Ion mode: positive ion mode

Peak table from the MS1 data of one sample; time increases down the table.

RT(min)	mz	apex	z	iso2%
14.84	270.108	3.3e1	-	-
14.84	337.285	2.6e1	-	-
14.84	508.282	2.5e1	-	-
14.84	142.997	2.5e1	-	-
14.84	564.552	1.9e1	-	-
14.84	468.456	1.8e1	-	-
14.84	622.624	1.5e1	-	-
14.86	482.468	2.0e1	-	-
14.86	498.505	1.6e1	-	-
14.86	618.604	1.4e1	-	-
14.86	100.962	1.1e1	-	-
14.86	609.189	8.1e0	-	-
14.87	508.493	2.2e1	-	-
14.87	117.970	1.0e1	-	-
14.87	623.657	1.0e1	-	-
14.87	286.917	1.9e1	-	-
14.87	102.134	1.4e1	-	-
14.87	650.671	1.2e1	-	-
14.87	529.257	8.1e0	-	-
14.88	245.889	4.5e1	-	-
14.88	543.209	3.0e1	-	-
14.88	526.543	2.0e1	-	-
14.88	520.490	2.0e1	-	-
14.88	312.284	1.5e1	-	-
14.89	141.989	5.7e1	-	-
14.89	314.288	5.3e1	-	-
14.89	244.894	1.7e1	-	-
14.89	506.259	1.6e1	-	-
14.89	256.927	1.4e1	-	-
14.89	499.521	8.1e0	-	-
14.90	564.575	1.7e1	-	-
14.90	512.527	1.5e1	-	-
14.90	684.160	8.1e0	-	-
14.91	566.580	2.1e1	-	-
14.91	468.307	1.2e1	-	-
14.91	178.998	9.7e0	-	-
14.92	284.923	4.1e1	-	-
14.92	144.991	2.9e1	-	-
14.92	637.318	1.9e1	-	-
14.92	478.451	1.1e1	-	-
14.92	141.001	5.1e1	-	-
14.92	245.893	3.6e1	-	-
14.92	448.268	2.1e1	-	-
14.92	646.663	1.3e1	-	-
14.92	616.585	1.2e1	-	-
14.92	274.909	9.1e0	-	-
14.93	314.285	4.5e1	-	-
14.93	522.515	2.5e1	-	-
14.93	592.588	2.4e1	-	-
14.93	568.595	1.5e1	-	-
14.93	602.583	1.4e1	-	-
14.95	494.487	2.9e1	-	-
14.95	492.470	1.6e1	-	-
14.95	102.130	1.3e1	-	-
14.95	584.509	1.2e1	-	-
14.96	336.337	2.9e1	-	-
14.96	165.995	2.7e1	-	-
14.96	506.478	2.1e1	-	-
14.96	634.631	2.0e1	-	-
14.96	618.605	1.8e1	-	-
14.96	457.358	1.8e1	-	-
14.96	635.626	1.0e1	-	-
14.97	182.970	5.5e1	-	-
14.97	145.964	3.6e1	-	-
14.97	512.534	2.5e1	-	-
14.97	100.959	1.6e1	-	-
14.98	304.984	1.9e1	-	-
14.98	567.581	1.7e1	-	-
14.98	563.535	1.6e1	-	-
14.98	606.612	2.3e1	-	-
14.98	454.426	2.1e1	-	-
14.98	468.476	1.7e1	-	-
14.98	558.510	1.7e1	-	-
14.98	140.965	1.2e1	-	-
14.98	302.900	9.1e0	-	-
14.98	633.635	8.9e0	-	-
14.99	146.989	1.9e1	-	-
14.99	639.144	1.5e1	-	-
14.99	603.570	1.4e1	-	-
14.99	533.496	1.1e1	-	-
15.00	449.268	3.3e1	-	-
15.00	578.579	2.4e1	-	-
15.00	542.210	1.9e1	-	-
15.00	498.510	1.7e1	-	-
15.00	518.469	1.6e1	-	-
15.00	577.573	1.2e1	-	-
15.00	153.135	8.7e0	-	-
15.01	508.501	2.5e1	-	-
15.01	101.013	2.3e1	-	-
15.01	636.662	2.1e1	-	-
15.01	620.621	2.1e1	-	-
15.01	482.474	1.9e1	-	-
15.01	642.584	1.4e1	-	-
15.01	547.513	1.1e1	-	-
15.02	536.533	2.8e1	-	-
15.02	605.606	1.4e1	-	-
15.02	623.633	1.0e1	-	-
15.02	178.999	9.1e0	-	-
15.02	435.263	8.1e0	-	-
15.03	114.019	2.3e1	-	-
15.03	542.236	2.0e1	-	-
15.03	183.966	1.2e1	-	-
15.03	182.199	1.1e1	-	-
15.03	661.665	8.1e0	-	-
15.03	286.917	1.8e1	-	-
15.03	225.001	1.3e1	-	-
15.04	564.560	2.7e1	-	-
15.04	273.176	9.1e0	-	-
15.05	622.636	2.4e1	-	-
15.05	113.973	1.7e1	-	-
15.05	553.561	1.5e1	-	-
15.05	621.630	1.5e1	-	-
15.05	535.518	1.4e1	-	-
15.05	554.422	1.1e1	-	-
15.05	702.682	1.0e1	-	-
15.06	524.532	2.9e1	-	-
15.07	145.963	4.5e1	-	-
15.07	538.541	2.9e1	-	-
15.07	715.210	1.1e1	-	-
15.07	102.509	1.0e1	-	-
15.07	570.449	8.1e0	-	-
15.08	144.991	4.3e1	-	-
15.08	291.279	2.5e1	-	-
15.08	562.549	2.4e1	-	-
15.08	679.694	9.1e0	-	-
15.09	284.920	4.5e1	-	-
15.09	566.559	2.7e1	-	-
15.09	117.967	2.3e1	-	-
15.09	137.972	1.5e1	-	-
15.09	239.248	1.2e1	-	-
15.09	510.515	3.2e1	-	-
15.09	618.614	1.9e1	-	-
15.09	540.210	1.6e1	-	-
15.09	514.544	1.2e1	-	-
15.09	111.967	1.0e1	-	-
15.09	186.000	1.0e1	-	-
15.09	583.613	9.1e0	-	-
15.10	142.998	3.6e1	-	-
15.10	496.496	2.6e1	-	-
15.10	582.585	2.0e1	-	-
15.10	178.998	1.1e1	-	-
15.11	508.284	4.0e1	-	-
15.11	453.788	3.0e1	-	-
15.11	146.985	2.2e1	-	-
15.11	604.589	2.1e1	-	-
15.12	115.970	5.9e1	-	-
15.12	144.987	4.7e1	-	-
15.12	576.568	2.7e1	-	-
15.12	552.554	2.4e1	-	-
15.12	648.643	2.1e1	-	-
15.12	542.219	2.1e1	-	-
15.12	124.968	1.5e1	-	-
15.12	167.994	1.5e1	-	-
15.12	523.523	1.4e1	-	-
15.13	165.998	4.1e1	-	-
15.13	576.545	2.7e1	-	-
15.13	156.999	1.8e1	-	-
15.14	526.543	3.1e1	-	-
15.14	465.267	2.7e1	-	-
15.14	453.794	2.5e1	-	-
15.14	597.626	1.4e1	-	-
15.14	565.552	2.4e1	-	-
15.14	658.637	1.7e1	-	-
15.14	676.663	1.6e1	-	-
15.14	102.513	1.5e1	-	-
15.14	207.017	8.1e0	-	-
15.15	100.016	5.6e1	-	-
15.15	534.518	3.2e1	-	-
15.15	520.500	2.9e1	1	-
15.15	110.023	2.8e1	-	-
15.15	100.963	2.4e1	-	-
15.16	145.959	3.8e1	-	-
15.16	606.614	3.4e1	-	-
15.16	536.525	3.0e1	-	-
15.16	498.505	2.3e1	-	-
15.16	680.716	1.2e1	-	-
15.16	383.216	8.1e0	-	-
15.17	245.892	4.5e1	-	-
15.17	522.515	3.7e1	-	-
15.17	544.485	1.5e1	-	-
15.18	620.615	3.3e1	-	-
15.18	608.623	2.7e1	-	-
15.18	337.282	2.4e1	-	-
15.18	634.637	2.4e1	-	-
15.18	113.970	2.0e1	-	-
15.18	113.522	1.6e1	-	-
15.18	595.597	1.5e1	-	-
15.19	548.522	2.9e1	-	-
15.19	574.546	2.2e1	-	-
15.19	710.673	1.7e1	-	-
15.19	185.996	1.6e1	-	-
15.19	660.656	1.6e1	-	-
15.20	101.014	3.5e1	-	-
15.20	576.562	3.0e1	-	-
15.20	102.128	1.6e1	-	-
15.20	623.632	1.5e1	-	-
15.20	606.607	3.0e1	-	-
15.20	146.988	2.8e1	-	-
15.20	596.613	2.5e1	-	-
15.20	494.825	2.0e1	-	-
